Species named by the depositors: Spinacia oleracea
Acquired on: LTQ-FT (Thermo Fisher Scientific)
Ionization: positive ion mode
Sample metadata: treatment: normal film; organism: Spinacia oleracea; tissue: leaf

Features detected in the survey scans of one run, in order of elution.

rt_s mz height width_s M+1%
1657 552.887 1.3e4 12 -
1657 460.739 1.1e4 8 -
1657 1007.368 9.8e3 15 -
1657 502.625 9.7e3 17 -
1658 260.550 2.9e4 10 17
1658 789.815 2.5e4 13 -
1658 552.877 2.4e4 10 -
1658 425.293 1.9e4 10 -
1658 394.915 1.9e4 13 -
1658 502.617 1.9e4 10 -
1658 1105.724 1.9e4 10 -
1658 520.588 1.9e4 10 -
1658 921.444 1.7e4 19 -
1658 1382.141 1.7e4 8 -
1658 261.048 1.5e4 10 -
1658 345.061 1.3e4 10 -
1658 368.590 1.1e4 13 -
1658 345.552 1.1e4 17 -
1658 825.392 1.0e4 21 -
1658 173.699 1.0e4 10 -
1658 347.072 7.6e3 8 -
1660 552.849 2.6e4 18 -
1660 368.569 1.3e4 20 -
1660 345.532 8.8e3 13 -
1662 1129.370 3.0e4 15 68
1663 789.778 2.5e4 13 -
1663 810.889 1.7e4 618 -
1663 1105.674 1.5e4 15 -
1665 691.061 2.2e4 10 -
1665 921.409 1.3e4 19 -
1665 394.900 1.2e4 21 -
1665 309.998 1.1e4 21 -
1667 350.117 2.3e4 26 -
1667 541.282 1.9e4 24 -
1667 378.030 8.2e3 43 -
1670 812.424 9.4e3 21 -
1672 691.082 1.8e4 7 -
1672 1103.530 1.5e4 12 -
1672 789.796 1.5e4 15 -
1672 503.337 8.9e3 9 -
1673 691.071 2.0e4 15 -
1673 679.371 1.6e4 11 37
1673 812.416 1.4e4 17 -
1673 957.469 7.8e3 12 -
1675 921.425 1.1e4 12 -
1675 1105.686 1.1e4 23 -
1675 502.603 9.8e3 47 -
1677 616.291 1.7e4 7 -
1677 308.001 1.2e4 14 -
1677 394.904 1.0e4 22 -
1679 614.308 1.1e4 14 -
1681 998.257 2.6e4 7 147
1681 469.354 1.8e4 46 -
1681 614.276 1.5e4 9 -
1681 789.820 1.4e4 9 -
1681 304.640 8.0e3 22 -
1682 1105.652 1.0e4 12 -
1684 600.296 2.7e4 14 32
1686 679.370 2.9e4 9 32
1686 1120.557 1.9e4 7 50
1686 541.282 1.8e4 23 -
1686 825.429 1.8e4 7 37
1686 861.509 1.6e4 11 52
1686 971.487 8.4e3 9 -
1687 691.064 2.0e4 16 -
1687 502.596 1.4e4 14 -
1687 394.899 1.3e4 31 -
1687 309.998 1.2e4 28 -
1689 614.298 1.5e4 7 -
1689 552.863 1.4e4 25 -
1689 502.609 9.3e3 11 -
1689 304.640 7.7e3 13 39
1695 1307.595 2.4e4 9 80
1695 691.045 1.8e4 15 -
1695 614.264 1.7e4 18 -
1695 552.840 1.5e4 16 -
1695 789.761 1.4e4 7 -
1695 460.700 9.0e3 38 -
1695 1324.621 8.5e3 6 -
1700 1140.659 1.4e4 42 35
1702 249.206 7.6e3 25 -
1704 541.281 1.8e4 19 50
1704 691.054 1.8e4 9 -
1704 789.772 1.3e4 9 -
1704 502.589 1.2e4 22 -
1704 810.792 8.9e3 19 -
1706 552.847 1.4e4 9 -
1706 460.707 1.1e4 12 -
1706 1113.375 8.5e3 8 78
1707 252.549 7.9e3 6 -
1709 810.458 1.3e4 10 86
1709 308.001 1.2e4 33 -
1710 1039.203 2.7e4 8 49
1710 267.554 2.2e4 6 33
1710 691.059 2.2e4 8 -
1710 614.277 2.1e4 20 -
1710 552.853 1.8e4 15 -
1710 374.160 1.7e4 8 -
1710 394.894 1.2e4 15 -
1710 178.372 1.1e4 5 -
1710 368.570 9.1e3 17 -
1712 824.380 1.7e4 25 -
1712 1105.678 1.3e4 10 -
1712 1382.081 1.2e4 10 -
1712 460.712 1.2e4 11 -
1714 1143.386 2.7e4 13 66
1714 267.558 1.4e4 8 -
1714 394.891 1.3e4 25 -
1714 691.046 1.2e4 8 -
1714 1105.707 1.1e4 8 -
1714 460.723 1.1e4 13 -
1714 789.761 9.8e3 10 -
1714 823.349 9.7e3 10 22
1714 534.604 9.0e3 8 -
1715 552.844 1.7e4 8 -
1715 1077.469 1.2e4 11 114
1715 612.210 1.1e4 204 -
1717 593.115 2.1e4 8 -
1717 541.282 1.8e4 52 -
1717 368.575 8.5e3 15 -
1720 309.998 1.2e4 21 -
1720 460.739 1.1e4 7 -
1720 502.625 9.9e3 5 -
1720 847.308 9.2e3 16 -
1722 236.184 2.2e4 8 -
1722 614.304 1.7e4 10 -
1722 691.090 1.5e4 10 -
1722 552.872 1.4e4 7 -
1722 394.914 1.2e4 10 -
1722 425.288 1.0e4 12 -
1724 460.728 1.0e4 10 -
1725 552.858 1.6e4 9 -
1725 502.596 1.1e4 7 -
1725 460.714 1.1e4 5 -
1727 789.803 1.5e4 14 -
1727 971.452 1.1e4 24 -
1727 809.397 9.0e3 18 -
1729 1204.879 1.1e4 11 -
1731 236.184 2.2e4 11 -
1731 425.263 9.6e3 23 -
1731 304.640 8.6e3 59 33
1732 1202.026 1.3e4 7 -
1732 551.854 1.2e4 21 -
1732 394.885 9.2e3 16 -
1732 502.582 8.7e3 12 -
1734 614.260 1.8e4 14 -
1734 1105.652 1.4e4 21 -
1734 719.181 8.2e3 7 -
1736 692.537 1.2e4 12 -
1738 692.823 1.9e4 16 -
1738 1382.045 1.5e4 21 -
1738 308.001 1.3e4 23 -
1738 502.577 1.2e4 16 -
1738 810.791 1.2e4 11 -
1738 460.699 1.1e4 18 -
1738 693.108 8.8e3 12 -
1740 350.117 2.8e4 77 -
1740 614.285 2.3e4 16 -
1740 502.599 1.4e4 16 -
1740 460.716 1.2e4 11 -
1740 425.279 1.2e4 19 -
1740 394.901 1.1e4 18 -
1740 269.802 8.9e3 48 -
1740 368.574 8.3e3 11 -
1741 1211.437 1.9e4 9 -
1741 692.967 1.8e4 12 -
1741 309.998 1.6e4 39 -
1741 381.036 1.2e4 133 -
1741 552.871 9.6e3 12 -
1741 359.735 9.6e3 46 -
1741 382.030 8.8e3 30 -
1741 403.978 7.9e3 12 -
1741 215.841 7.7e3 43 -
1743 691.046 2.5e4 21 -
1743 614.268 2.5e4 7 -
1743 692.680 2.3e4 12 -
1743 552.843 2.2e4 14 -
1743 789.766 2.1e4 7 -
1743 394.890 1.7e4 11 -
1743 502.586 1.6e4 14 -
1743 460.705 1.5e4 25 -
1743 425.266 1.5e4 12 -
1743 815.956 1.4e4 16 -
1743 368.563 9.5e3 21 -
1743 269.804 8.6e3 26 -
1743 1211.186 8.5e3 12 138
1743 359.730 8.4e3 51 -
1743 1211.935 8.2e3 12 -
1743 215.843 8.1e3 34 -
1745 425.284 1.2e4 18 -
1745 815.788 1.1e4 12 131
1745 816.290 8.7e3 14 -
1745 539.599 8.1e3 84 -
1747 1307.596 2.9e4 9 72
1747 614.294 1.8e4 14 -
1747 789.801 1.5e4 10 -
1747 394.905 1.3e4 28 -
1747 723.838 1.3e4 11 -
1747 460.723 1.2e4 12 -
1747 368.580 9.2e3 14 -
1747 378.030 8.4e3 28 -
1748 724.124 1.5e4 12 -
1748 723.695 1.0e4 16 -
1750 1012.571 2.0e4 12 -
1750 970.558 1.4e4 12 -
1750 847.311 7.6e3 12 -
1752 852.474 1.3e4 11 -
1752 1266.464 1.2e4 9 -
1752 723.981 1.2e4 16 -
1752 724.267 1.1e4 9 -
1752 852.307 8.0e3 14 132
1754 1013.774 1.6e4 14 -
1754 614.309 1.2e4 11 -
1754 552.877 8.8e3 11 -
1754 1265.708 7.9e3 9 -
1755 845.311 1.4e4 20 -
1755 308.001 1.1e4 14 -
1755 844.112 9.4e3 12 103
1755 376.033 7.8e3 63 -
1757 551.353 1.6e4 75 -
1757 852.140 1.0e4 12 -
1759 350.117 2.7e4 9 -
1759 552.848 1.6e4 11 -
1759 425.273 9.9e3 12 -
1759 460.710 9.3e3 27 -
1761 1382.071 1.2e4 19 -
1761 394.896 1.1e4 16 -
1761 502.593 1.1e4 18 -
1761 368.570 8.0e3 18 -
1762 691.051 1.6e4 11 -
1764 541.282 2.3e4 58 -
1768 350.117 2.7e4 35 -
1772 691.082 1.8e4 22 -
1772 614.298 1.7e4 29 -
1772 552.871 1.5e4 17 -
1772 394.912 1.1e4 11 -
1772 502.608 1.1e4 22 -
1772 425.290 1.0e4 24 -
1773 308.001 1.1e4 9 -
1775 691.070 2.3e4 9 -
1775 614.288 2.0e4 26 -
1775 789.789 1.5e4 29 -
1775 460.718 1.3e4 42 -
1775 502.600 1.3e4 15 -
1775 921.415 1.2e4 9 -
1775 368.576 1.0e4 15 -
1775 304.640 8.8e3 18 -
1777 249.206 8.4e3 17 -
1779 789.807 1.4e4 17 -
1779 921.439 1.1e4 11 -
1781 502.616 7.8e3 9 -
1783 614.281 9.1e3 9 -
1786 789.795 1.3e4 9 -
1786 394.906 9.9e3 9 -
1786 460.724 8.0e3 33 -
1788 691.077 1.8e4 13 -
1788 425.282 9.1e3 9 -
1790 691.093 1.5e4 14 -
1790 614.306 1.4e4 11 -
1790 552.877 1.3e4 9 -
1790 789.821 1.2e4 18 -
1790 1105.731 1.0e4 7 -
1790 405.207 9.6e3 517 31
1790 460.735 7.8e3 11 -
1792 502.610 8.6e3 16 -
1792 460.728 7.8e3 9 -
1793 789.806 1.1e4 9 -
1793 470.358 8.4e3 47 -
1795 309.998 1.2e4 33 -
1795 308.001 1.1e4 27 -
1795 691.046 9.3e3 11 -
1797 614.280 1.7e4 9 -
1797 552.854 1.4e4 11 -
1797 502.595 1.1e4 9 -
1799 304.640 8.5e3 31 -
1801 1105.668 1.0e4 16 -
1801 189.017 7.6e3 127 -
1803 614.272 2.0e4 14 -
1803 691.051 1.9e4 13 -
1803 394.893 1.3e4 14 -
1803 460.707 1.2e4 14 -
1803 1382.067 1.0e4 18 -
1804 1044.766 2.7e4 18 43
1804 236.184 2.5e4 29 -
1804 1044.567 1.1e4 14 -
1806 809.397 1.2e4 20 -
1806 381.036 1.1e4 41 -
1806 425.270 1.1e4 13 -
1808 691.059 1.8e4 11 -
1808 552.848 1.7e4 14 -
1808 789.776 1.5e4 18 -
1808 921.399 1.2e4 25 -
1808 378.030 7.9e3 40 -
1808 1155.844 7.8e3 11 160
1810 308.001 1.3e4 12 -
1811 614.252 1.9e4 12 -
1811 552.829 1.7e4 18 -
1811 311.222 1.5e4 9 -
1811 394.881 1.4e4 12 -
1811 502.575 1.4e4 16 -
1811 425.256 1.3e4 21 -
1811 921.373 1.3e4 14 -
1811 460.693 1.2e4 18 -
1811 974.532 1.1e4 9 77
1811 349.578 9.5e3 9 -
1811 346.259 7.6e3 7 -
1813 691.028 2.1e4 14 -
1813 552.820 1.8e4 7 -
1813 789.744 1.7e4 5 -
1813 502.566 1.2e4 14 -
1813 425.250 1.2e4 9 -
1813 460.686 1.2e4 9 -
1813 368.551 9.2e3 12 -
1815 1105.634 1.1e4 11 -
1815 507.273 8.0e3 43 -
1817 309.998 1.2e4 18 -
1822 382.030 8.2e3 78 -
1822 470.358 7.9e3 45 -
1826 614.270 1.6e4 13 -
1826 996.356 1.2e4 11 -
1826 308.001 1.2e4 16 -
1826 996.156 9.2e3 13 -
1826 610.213 9.0e3 208 -
1826 541.617 9.0e3 13 -
1828 347.076 2.6e4 9 -
1828 691.059 1.7e4 14 -
1828 789.777 1.4e4 11 -
1828 502.591 9.5e3 11 -
1828 425.271 9.0e3 9 -
1828 460.706 8.6e3 11 -
1828 368.567 8.4e3 11 -
1829 669.146 1.6e4 9 38
1829 996.556 9.2e3 15 -
1835 691.075 1.6e4 24 -
1835 394.905 1.1e4 13 -
1835 460.722 8.5e3 13 -
1837 614.286 1.6e4 46 -
1837 552.863 1.4e4 20 -
1837 789.797 1.3e4 27 -
1837 502.600 1.0e4 42 -
1840 810.388 1.6e4 659 -
1842 614.303 1.0e4 16 -
1846 309.998 1.3e4 24 -
1848 308.001 1.4e4 24 -
1848 502.593 9.7e3 18 -
1848 1382.071 9.5e3 16 -
1848 425.274 9.1e3 27 -
1848 1105.668 9.1e3 9 -
1849 541.282 2.5e4 51 -
1849 236.184 2.3e4 35 -
1849 699.157 1.9e4 11 29
1851 614.267 1.2e4 15 -
1851 552.843 1.0e4 16 -
1853 614.293 1.4e4 9 -
1853 789.803 1.2e4 11 -
1855 921.426 9.4e3 9 -
1860 691.064 1.7e4 18 -
1860 394.899 1.1e4 16 -
1862 304.640 9.3e3 101 -
1862 382.030 8.6e3 36 -
1866 552.873 9.7e3 26 -
1868 350.117 2.6e4 24 -
1868 308.001 1.4e4 21 -
1868 381.036 1.3e4 228 -
1869 729.278 9.2e3 7 -
1871 653.151 1.4e4 9 -
1871 359.734 7.6e3 72 -
1873 394.903 1.4e4 16 -
1873 1002.754 1.4e4 14 -
1873 921.423 1.2e4 14 -
1873 460.721 1.1e4 12 -
1873 996.353 1.1e4 25 -
1873 1002.955 1.0e4 14 -
1873 1002.344 1.0e4 16 -
1873 378.030 8.6e3 54 -
1873 359.735 7.9e3 69 -
1873 269.801 7.6e3 87 -
1875 793.388 2.9e4 9 56
1875 828.424 1.9e4 9 -
1875 827.967 1.7e4 20 -
1875 309.998 1.3e4 25 -
1875 827.465 1.1e4 20 224
1875 460.692 1.0e4 11 -
1875 1240.444 1.0e4 12 229
1875 992.711 8.0e3 18 35
1877 1002.554 1.4e4 16 -
1877 921.393 8.6e3 12 -
1877 539.587 7.7e3 49 -
1878 541.282 2.5e4 47 -
1878 614.288 2.2e4 20 -
1878 425.277 1.3e4 20 -
1878 1105.696 1.3e4 42 -
1878 368.575 8.9e3 20 -
1878 345.540 7.7e3 32 -
1880 691.068 2.2e4 11 -
1880 827.632 2.0e4 18 -
1880 1240.696 2.0e4 16 65
1880 789.788 1.8e4 16 -
1880 552.856 1.8e4 18 -
1880 502.601 1.3e4 20 -
